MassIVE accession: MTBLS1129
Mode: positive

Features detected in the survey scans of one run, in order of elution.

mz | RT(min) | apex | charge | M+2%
437.236 | 10.59 | 1.2e4 | - | -
922.556 | 10.59 | 6.5e3 | - | -
723.498 | 10.60 | 5.0e4 | - | -
912.517 | 10.60 | 2.3e4 | - | -
856.576 | 10.60 | 2.2e4 | 1 | -
709.579 | 10.60 | 1.7e4 | - | -
858.593 | 10.60 | 1.6e4 | 1 | -
860.609 | 10.60 | 1.2e4 | - | -
789.504 | 10.60 | 7.6e3 | - | -
500.275 | 10.60 | 7.1e3 | - | -
721.466 | 10.60 | 7.0e3 | - | -
794.595 | 10.60 | 8.5e4 | 1 | -
255.942 | 10.60 | 8.4e4 | - | -
836.609 | 10.60 | 7.8e4 | 1 | 23
844.533 | 10.60 | 7.2e4 | 1 | 11
792.558 | 10.60 | 7.1e4 | - | -
742.531 | 10.60 | 6.6e4 | - | -
751.051 | 10.60 | 5.1e4 | - | -
761.083 | 10.60 | 4.8e4 | - | -
344.875 | 10.60 | 4.7e4 | - | -
779.550 | 10.60 | 4.6e4 | 2 | -
764.541 | 10.60 | 4.0e4 | 1 | -
728.517 | 10.60 | 4.0e4 | - | -
239.966 | 10.60 | 3.9e4 | - | -
474.834 | 10.60 | 3.5e4 | - | -
722.515 | 10.60 | 3.2e4 | - | -
232.927 | 10.60 | 3.1e4 | - | -
764.056 | 10.60 | 3.0e4 | - | -
793.071 | 10.60 | 2.8e4 | 1 | -
198.939 | 10.60 | 2.7e4 | - | -
758.844 | 10.60 | 2.5e4 | - | -
425.786 | 10.60 | 2.2e4 | - | -
410.762 | 10.60 | 2.1e4 | 2 | -
494.809 | 10.60 | 2.0e4 | - | -
753.537 | 10.60 | 1.7e4 | - | -
405.793 | 10.60 | 1.6e4 | - | -
818.590 | 10.60 | 1.5e4 | - | -
385.901 | 10.60 | 1.4e4 | - | -
738.523 | 10.60 | 1.3e4 | - | -
842.523 | 10.60 | 1.3e4 | - | -
336.220 | 10.60 | 1.3e4 | - | -
806.081 | 10.60 | 1.1e4 | - | -
346.259 | 10.60 | 1.1e4 | - | -
592.467 | 10.60 | 1.0e4 | - | -
766.050 | 10.60 | 9.9e3 | - | -
822.636 | 10.60 | 9.8e3 | - | -
733.021 | 10.60 | 9.4e3 | - | -
490.818 | 10.60 | 8.9e3 | - | -
406.289 | 10.60 | 8.7e3 | - | -
739.471 | 10.60 | 8.4e3 | - | -
259.935 | 10.60 | 8.2e3 | - | -
223.990 | 10.60 | 7.8e3 | - | -
387.774 | 10.60 | 6.4e3 | - | -
868.540 | 10.60 | 5.9e3 | - | -
399.977 | 10.60 | 5.7e3 | - | -
814.631 | 10.61 | 8.6e4 | 1 | -
786.881 | 10.61 | 7.7e4 | - | -
745.588 | 10.61 | 7.6e4 | - | -
770.607 | 10.61 | 7.4e4 | 1 | -
603.533 | 10.61 | 6.2e4 | 1 | -
506.358 | 10.61 | 5.7e4 | 1 | -
763.602 | 10.61 | 5.5e4 | - | -
718.570 | 10.61 | 5.0e4 | 1 | -
720.554 | 10.61 | 5.0e4 | - | -
391.775 | 10.61 | 4.9e4 | 2 | -
321.210 | 10.61 | 4.9e4 | - | -
464.748 | 10.61 | 4.7e4 | 2 | -
413.789 | 10.61 | 4.7e4 | - | -
424.780 | 10.61 | 4.4e4 | 2 | -
796.617 | 10.61 | 4.3e4 | 1 | -
362.253 | 10.61 | 4.2e4 | - | -
392.779 | 10.61 | 4.0e4 | 2 | -
776.549 | 10.61 | 3.8e4 | 1 | -
411.770 | 10.61 | 3.7e4 | 2 | -
381.743 | 10.61 | 3.6e4 | 2 | -
577.519 | 10.61 | 3.5e4 | 1 | -
319.193 | 10.61 | 3.5e4 | - | -
594.480 | 10.61 | 3.5e4 | 1 | -
702.542 | 10.61 | 3.5e4 | - | -
380.266 | 10.61 | 3.3e4 | 2 | -
716.512 | 10.61 | 2.8e4 | 1 | -
385.755 | 10.61 | 2.5e4 | 2 | -
721.578 | 10.61 | 2.5e4 | - | -
404.785 | 10.61 | 2.4e4 | - | -
730.523 | 10.61 | 2.3e4 | - | -
791.552 | 10.61 | 2.2e4 | - | -
575.497 | 10.61 | 2.1e4 | 1 | -
364.259 | 10.61 | 2.1e4 | 1 | -
361.272 | 10.61 | 2.0e4 | - | -
383.788 | 10.61 | 2.0e4 | - | -
477.757 | 10.61 | 1.9e4 | - | -
605.547 | 10.61 | 1.9e4 | 1 | -
548.407 | 10.61 | 1.8e4 | - | -
394.748 | 10.61 | 1.7e4 | 2 | -
820.612 | 10.61 | 1.7e4 | - | -
690.554 | 10.61 | 1.7e4 | 1 | 70
802.513 | 10.61 | 1.7e4 | - | -
800.626 | 10.61 | 1.7e4 | - | -
384.286 | 10.61 | 1.6e4 | 2 | -
339.221 | 10.61 | 1.6e4 | - | -
792.067 | 10.61 | 1.6e4 | - | -
463.741 | 10.61 | 1.4e4 | - | -
370.750 | 10.61 | 1.4e4 | - | -
625.517 | 10.61 | 1.4e4 | - | -
772.057 | 10.61 | 1.4e4 | - | -
401.267 | 10.61 | 1.3e4 | - | -
422.234 | 10.61 | 1.3e4 | - | -
331.843 | 10.61 | 1.2e4 | - | -
456.759 | 10.61 | 1.1e4 | - | -
651.534 | 10.61 | 1.1e4 | - | -
406.786 | 10.61 | 1.1e4 | - | -
395.758 | 10.61 | 1.1e4 | - | -
257.939 | 10.61 | 1.1e4 | - | -
497.197 | 10.61 | 1.1e4 | - | -
416.791 | 10.61 | 1.0e4 | 2 | -
759.042 | 10.61 | 9.8e3 | - | -
408.786 | 10.61 | 9.7e3 | - | -
426.797 | 10.61 | 9.2e3 | - | -
800.514 | 10.61 | 9.1e3 | - | -
437.787 | 10.61 | 8.9e3 | - | -
473.735 | 10.61 | 8.6e3 | - | -
436.778 | 10.61 | 8.0e3 | - | -
611.534 | 10.61 | 7.7e3 | - | -
678.501 | 10.61 | 7.7e3 | - | -
566.451 | 10.61 | 7.5e3 | - | -
609.523 | 10.61 | 7.4e3 | - | -
387.274 | 10.61 | 7.3e3 | - | -
159.946 | 10.61 | 5.9e3 | - | -
390.277 | 10.61 | 5.9e3 | - | -
492.343 | 10.61 | 5.9e3 | - | -
372.274 | 10.61 | 6.3e4 | - | -
230.889 | 10.61 | 4.1e4 | - | -
343.285 | 10.61 | 4.0e4 | 2 | -
700.525 | 10.61 | 3.8e4 | 1 | -
748.522 | 10.61 | 3.0e4 | - | -
627.533 | 10.61 | 2.4e4 | 1 | 24
601.514 | 10.61 | 2.2e4 | - | -
689.553 | 10.61 | 2.1e4 | - | -
362.759 | 10.61 | 1.3e4 | - | -
370.246 | 10.61 | 1.2e4 | - | -
599.499 | 10.61 | 1.1e4 | - | -
143.980 | 10.61 | 1.1e4 | - | -
476.308 | 10.61 | 1.0e4 | - | -
403.760 | 10.61 | 1.0e4 | - | -
385.276 | 10.61 | 1.0e4 | - | -
472.733 | 10.61 | 9.6e3 | - | -
264.268 | 10.61 | 9.5e3 | - | -
585.524 | 10.61 | 8.5e3 | - | -
526.302 | 10.61 | 8.4e3 | - | -
503.295 | 10.61 | 8.3e3 | - | -
377.744 | 10.61 | 8.1e3 | - | -
719.435 | 10.61 | 7.3e3 | - | -
271.916 | 10.62 | 4.0e4 | - | -
98.961 | 10.62 | 4.0e4 | - | -
247.891 | 10.62 | 2.7e4 | - | -
100.956 | 10.62 | 1.6e4 | - | -
378.749 | 10.62 | 1.4e4 | - | -
390.753 | 10.62 | 1.2e4 | - | -
299.887 | 10.62 | 1.2e4 | - | -
347.817 | 10.62 | 1.1e4 | - | -
337.182 | 10.62 | 9.8e3 | - | -
408.772 | 10.62 | 9.7e3 | - | -
335.163 | 10.62 | 7.8e3 | - | -
415.755 | 10.62 | 6.0e3 | - | -
137.987 | 10.62 | 6.5e4 | 1 | -
407.756 | 10.62 | 2.3e4 | 2 | -
124.956 | 10.62 | 1.9e4 | - | -
379.752 | 10.62 | 1.2e4 | - | -
167.986 | 10.62 | 9.2e3 | - | -
96.961 | 10.63 | 4.6e4 | - | -
943.403 | 10.63 | 3.4e4 | 1 | 84
165.987 | 10.63 | 3.3e4 | - | -
163.990 | 10.63 | 2.1e4 | - | -
971.412 | 10.63 | 1.4e4 | 1 | -
969.413 | 10.63 | 1.3e4 | - | -
941.395 | 10.63 | 9.5e3 | - | -
303.884 | 10.63 | 7.8e3 | - | -
327.200 | 10.63 | 5.7e3 | - | -
230.141 | 10.63 | 4.5e4 | - | -
369.351 | 10.63 | 3.2e4 | 1 | -
225.911 | 10.63 | 2.8e4 | - | -
241.884 | 10.63 | 2.8e4 | - | -
174.954 | 10.63 | 2.4e4 | - | -
115.963 | 10.63 | 1.8e4 | - | -
197.916 | 10.63 | 1.0e4 | - | -
129.953 | 10.63 | 8.1e3 | - | -
254.915 | 10.63 | 6.9e3 | - | -
108.961 | 10.63 | 6.2e3 | - | -
243.919 | 10.63 | 5.9e3 | - | -
172.957 | 10.64 | 4.4e4 | - | -
131.930 | 10.64 | 2.9e4 | - | -
90.507 | 10.64 | 2.3e4 | - | -
247.167 | 10.64 | 2.1e4 | - | -
133.927 | 10.64 | 1.4e4 | - | -
163.097 | 10.64 | 9.4e3 | - | -
186.956 | 10.64 | 9.1e3 | - | -
238.943 | 10.64 | 8.2e3 | - | -
148.086 | 10.64 | 7.5e3 | - | -
101.951 | 10.64 | 5.7e3 | - | -
124.087 | 10.64 | 5.9e4 | - | -
